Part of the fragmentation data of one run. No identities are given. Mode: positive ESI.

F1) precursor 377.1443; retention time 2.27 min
**s [>40%]** 243.0858 377.1497
**m [10-40%]** 149.0603 172.0842 216.0790 375.2272
**w [<10%]** 103.0388 129.0646 147.0762 153.0987 156.0748 157.1341 171.0747 196.0836 215.1086 215.1472 233.0246 281.0770 283.0540 304.1695 331.9575 350.9730

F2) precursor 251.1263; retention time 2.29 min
**s [>40%]** 251.1260
**m [10-40%]** 86.0973 208.1633 233.1188 241.1520
**w [<10%]** 84.0834 107.0497 112.1148 130.1420 133.9699 147.1170 149.1349 155.1096 164.9856 207.1464 227.0971 229.0132 230.2098 234.1178

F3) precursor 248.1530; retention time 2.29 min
**s [>40%]** 225.0913 248.1525
**m [10-40%]** 112.1136 129.1384 155.1195 226.0986 229.2020
**w [<10%]** 84.0784 91.0538 113.0673 119.0505 131.0491 147.0432 156.1174 182.0763 197.1321 210.0685 210.1052 212.1740 213.1768 226.0699 227.1493

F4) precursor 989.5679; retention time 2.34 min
**s [>40%]** 495.2948 496.3017
**m [10-40%]** 495.2083 609.5481 644.0023
**w [<10%]** 186.0804 324.1628 351.3427 380.4679 386.3787 397.4258 405.4043 452.2322 497.3021 518.6630 611.9899 622.0367 638.8117 694.8042 765.8587 770.5619 843.3314

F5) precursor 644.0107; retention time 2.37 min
**s [>40%]** 644.0099
**m [10-40%]** 602.0272 640.9981
**w [<10%]** 133.0202 159.0902 182.9292 240.2330 245.9399 287.1653 318.2497 329.9562 363.1796 433.9937 455.9976 485.5830 495.3259 518.0105 557.7542 562.0452 597.9830 641.4972 642.0118

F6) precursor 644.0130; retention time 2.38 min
**s [>40%]** 644.0096
**m [10-40%]** 602.0238 641.0137
**w [<10%]** 185.9500 209.1533 213.1189 219.1262 235.0393 287.9579 415.7089 424.9597 495.3023 517.9996 528.9087 561.3130 563.7480 582.0209 601.8945 620.0059 626.1465 639.9620 641.5114

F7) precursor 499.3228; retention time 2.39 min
**s [>40%]** 496.2997 497.3025
**m [10-40%]** 225.0921 499.3303
**w [<10%]** 112.1140 147.0435 155.1201 205.1349 206.1168 226.0937 254.0902 277.1946 422.2101 453.2537 454.2607 467.2669 479.2753 480.2894 497.2537

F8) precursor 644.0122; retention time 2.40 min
**s [>40%]** 644.0113
**m [10-40%]** 602.0325 641.0111
**w [<10%]** 144.0626 149.0602 161.1275 247.1030 271.0421 309.7039 312.0586 354.0002 410.9899 431.1010 444.1411 465.5666 495.2942 495.8180 498.5383 518.0044 521.7353 551.5157 601.9706

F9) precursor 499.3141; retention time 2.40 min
**s [>40%]** 496.2986 497.3021
**m [10-40%]** 155.1216 226.0949 453.2557 467.2767 479.2839 496.1975
**w [<10%]** 116.0766 147.0456 181.0855 206.1150 212.0921 225.0929 271.0538 277.1914 316.9997 351.2618 378.6551 381.2339 422.2169 468.2760

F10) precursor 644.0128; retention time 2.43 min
**s [>40%]** 644.0122
**m [10-40%]** 641.0071 642.0071
**w [<10%]** 231.0697 263.9573 265.9446 304.0888 337.1093 350.9647 354.9320 374.9428 379.0684 401.1092 439.9676 448.0231 450.2518 471.3627 517.9911 543.1329 558.5452 562.1138 602.0247

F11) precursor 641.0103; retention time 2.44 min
**s [>40%]** 602.0185 622.0452
**m [10-40%]** 128.9508 204.9700 218.9027 220.8890 228.0618 247.1235 279.0694 319.0848 342.9409 347.9410 348.0842 358.8625 371.9657 404.8536 431.1277 518.0004 519.0209 542.0106 580.2700 603.0318

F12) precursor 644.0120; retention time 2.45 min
**s [>40%]** 644.0129
**m [10-40%]** 602.0258 640.9966 641.4992
**w [<10%]** 107.0538 150.0619 204.0769 257.9916 271.0260 275.0622 276.0164 288.1292 297.3157 309.9545 499.4274 506.9592 519.0956 541.9637 561.9985 603.0277 631.3480 642.2946

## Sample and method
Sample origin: Homo sapiens
Acquired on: impact
Study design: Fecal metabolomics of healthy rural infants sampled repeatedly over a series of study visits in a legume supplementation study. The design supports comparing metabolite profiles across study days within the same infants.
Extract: ethanol-water (9:1)
Clinical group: healthy
Time: day 12
Material: feces
Method: C18 reverse phase, ESI positive, Maxis Impact HD
Title: Malawi Legume Study
Repository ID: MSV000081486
